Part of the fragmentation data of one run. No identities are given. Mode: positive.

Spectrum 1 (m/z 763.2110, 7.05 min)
223.0639|23.8 267.0002|21.7 281.0509|40.1 282.0532|30.7 283.0503|28.8 355.0690|76.0 356.0713|48.4 357.0681|100.0 358.0677|22.7 431.0874|17.0

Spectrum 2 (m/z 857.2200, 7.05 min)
267.0058|12.1 281.0603|10.6 343.0187|12.8 355.0707|11.4 356.0639|15.1 357.0697|50.7 358.0660|12.6 431.0865|10.8 579.4423|100.0 580.4425|17.2

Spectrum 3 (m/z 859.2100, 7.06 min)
89.0577|2.9 302.2116|2.4 358.0634|2.2 359.0678|2.2 463.9714|3.0 579.4373|100.0 580.4388|31.0 581.4590|13.6 855.6225|2.7 857.1807|13.5

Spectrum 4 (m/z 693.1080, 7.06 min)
353.2656|11.7 354.2677|3.8 409.2879|6.7 410.2950|3.1 691.1144|1.8 691.1448|2.0 691.5480|100.0

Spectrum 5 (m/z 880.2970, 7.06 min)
163.1109|21.9 223.0588|25.2 268.9957|22.8 281.0527|100.0 356.0657|33.2 429.0901|25.2 599.4890|20.0 623.0443|19.6 626.3985|21.1 878.7202|22.8

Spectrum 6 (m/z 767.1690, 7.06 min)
264.1717|25.2 268.9977|31.2 356.0746|32.7 357.0754|46.8 358.0695|71.5 601.3981|36.7 726.5201|31.9 760.1562|30.9 765.1641|66.1 765.6186|100.0

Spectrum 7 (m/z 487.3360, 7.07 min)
147.0720|4.0 300.1917|3.9 357.1680|6.6 400.9872|100.0 401.9887|36.6 402.9880|8.8 418.9886|7.4 429.0550|4.3 445.2986|4.1 474.9819|6.9

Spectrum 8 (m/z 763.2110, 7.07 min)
207.0319|20.5 266.9985|25.5 268.9983|20.5 281.0514|46.2 282.0522|33.4 283.0486|37.6 355.0700|94.3 356.0718|75.1 357.0687|100.0 358.0682|28.6

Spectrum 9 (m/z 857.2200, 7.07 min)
282.0495|15.9 343.0186|11.2 355.0775|15.6 357.0693|28.0 358.0683|13.0 359.0629|8.9 431.0850|10.6 579.4360|100.0 580.4400|9.5 581.4564|10.3

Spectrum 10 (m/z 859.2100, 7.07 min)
283.0480|2.4 358.0733|1.8 381.3301|1.5 547.4003|1.4 579.4394|100.0 580.4423|40.9 581.4498|12.6 582.4598|3.1 857.1848|19.8 857.6166|1.5

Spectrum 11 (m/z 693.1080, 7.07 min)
284.0468|1.9 353.2610|11.6 354.2694|7.1 409.2921|7.9 691.1305|4.0 691.5459|100.0

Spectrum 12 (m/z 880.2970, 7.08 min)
100.0902|24.2 207.0320|62.8 281.0367|22.8 355.0685|100.0 356.0718|32.3 357.0738|23.9 435.1298|34.4 460.9440|28.2 600.5132|30.1 601.5213|28.4

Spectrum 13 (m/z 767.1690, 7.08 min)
203.1130|32.2 283.2707|59.9 355.0626|52.4 358.0753|31.2 472.3614|29.1 513.3646|42.2 627.5389|24.9 714.7786|26.5 765.1415|37.4 765.6390|100.0

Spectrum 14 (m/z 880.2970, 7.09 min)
355.0667|66.1 356.0729|18.7 357.0733|36.9 590.4251|26.0 597.4694|19.5 601.4996|43.8 602.5162|33.3 608.4405|31.0 847.6533|21.1 878.7335|100.0

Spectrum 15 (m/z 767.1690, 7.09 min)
221.0837|26.8 283.2618|100.0 284.2587|37.4 329.2190|58.2 342.0235|33.3 357.0672|27.1 392.2468|42.6 510.5250|28.5 513.3657|30.9 765.6357|96.6

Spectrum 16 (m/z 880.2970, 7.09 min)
263.2327|26.4 281.0451|39.8 317.2487|26.4 339.2912|43.9 355.0655|100.0 458.3272|61.4 597.4741|34.1 599.4911|37.8 601.5236|25.5 864.6761|27.9

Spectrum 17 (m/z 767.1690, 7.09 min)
264.1577|42.8 283.2672|100.0 358.0655|31.6 416.0359|19.0 493.0490|19.0 502.4324|29.4 610.4517|21.2 765.2033|31.6 765.6187|76.5 765.6429|40.9

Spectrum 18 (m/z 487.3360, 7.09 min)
300.2747|5.3 343.0236|8.6 400.9829|100.0 401.9924|17.4 402.9911|6.0 416.0350|6.0 445.4500|4.9 468.3267|9.5 474.9981|7.9 485.2344|6.8

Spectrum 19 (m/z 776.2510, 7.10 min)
207.0330|11.1 266.9982|21.4 281.0508|40.8 282.0516|11.9 341.0184|38.8 342.0180|12.1 355.0695|100.0 356.0695|33.4 357.0668|16.3 429.0888|23.1

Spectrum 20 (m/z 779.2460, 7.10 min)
281.0509|52.1 282.0516|32.2 283.0501|28.9 341.0157|29.6 342.0170|30.4 343.0168|44.4 355.0696|90.3 356.0706|88.1 357.0682|100.0 431.0850|33.4

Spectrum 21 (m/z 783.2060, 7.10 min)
86.0959|9.6 124.9967|6.9 184.0724|100.0 185.0741|4.6 267.0055|3.9 281.0566|3.8 345.0137|4.7 358.0727|8.6 601.5200|4.4 781.1857|19.4

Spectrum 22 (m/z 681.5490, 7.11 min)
91.0565|7.6 249.1597|7.3 309.1860|14.1 631.5126|8.7 646.6285|9.4 663.5353|14.6 664.6227|58.8 665.6300|17.2 666.6475|10.1 681.5428|100.0

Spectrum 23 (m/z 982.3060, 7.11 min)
266.9969|19.0 281.0516|37.5 282.0504|8.3 341.0041|13.3 341.0201|42.5 342.0179|11.0 355.0709|100.0 356.0712|24.2 357.0641|19.2 429.0873|26.7

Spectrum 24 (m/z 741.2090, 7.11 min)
221.0852|25.2 281.0471|75.7 283.0522|12.6 341.0135|40.3 355.0717|44.2 429.0955|16.7 601.5225|100.0 602.5215|44.7 739.5754|15.0 739.6185|12.4

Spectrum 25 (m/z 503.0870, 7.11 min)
149.0475|11.0 281.0526|100.0 282.0568|10.6 283.0442|12.6 326.9615|13.2 341.0216|10.6 400.9817|60.7 401.9887|30.4 415.0331|21.7 501.3704|20.4

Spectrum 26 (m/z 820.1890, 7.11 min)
73.0478|31.5 207.0351|28.3 281.0556|81.5 355.0702|61.1 400.9829|84.4 401.9925|35.9 415.0300|72.8 475.0032|31.2 489.0581|100.0 490.0566|53.2

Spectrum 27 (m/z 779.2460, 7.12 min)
281.0513|39.2 282.0502|24.3 283.0547|40.3 341.0160|63.8 342.0178|30.9 343.0157|34.8 355.0719|90.7 356.0731|76.2 357.0671|100.0 431.0775|18.1

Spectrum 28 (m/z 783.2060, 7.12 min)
125.0034|6.2 184.0738|100.0 185.0789|3.9 191.0905|3.7 306.2788|2.5 408.1901|2.4 488.1267|3.1 679.5555|3.4 741.5652|2.6 781.5984|11.5

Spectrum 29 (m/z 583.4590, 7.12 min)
177.1093|25.7 301.2092|23.0 302.2208|27.3 473.3195|100.0 476.9775|18.9 480.0034|19.6 502.2419|20.7 529.3757|90.6 529.3920|34.5 530.3799|21.4

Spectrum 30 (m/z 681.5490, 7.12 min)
71.0893|8.3 222.1056|10.2 277.1656|15.4 309.1747|8.4 309.1883|19.3 631.5070|14.5 663.5163|11.0 664.6282|22.1 665.6275|16.0 681.5485|100.0

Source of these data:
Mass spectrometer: Xevo TQ MS
Study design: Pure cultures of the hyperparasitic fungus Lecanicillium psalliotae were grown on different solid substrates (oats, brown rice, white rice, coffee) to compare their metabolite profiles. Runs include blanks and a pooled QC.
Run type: blank
Data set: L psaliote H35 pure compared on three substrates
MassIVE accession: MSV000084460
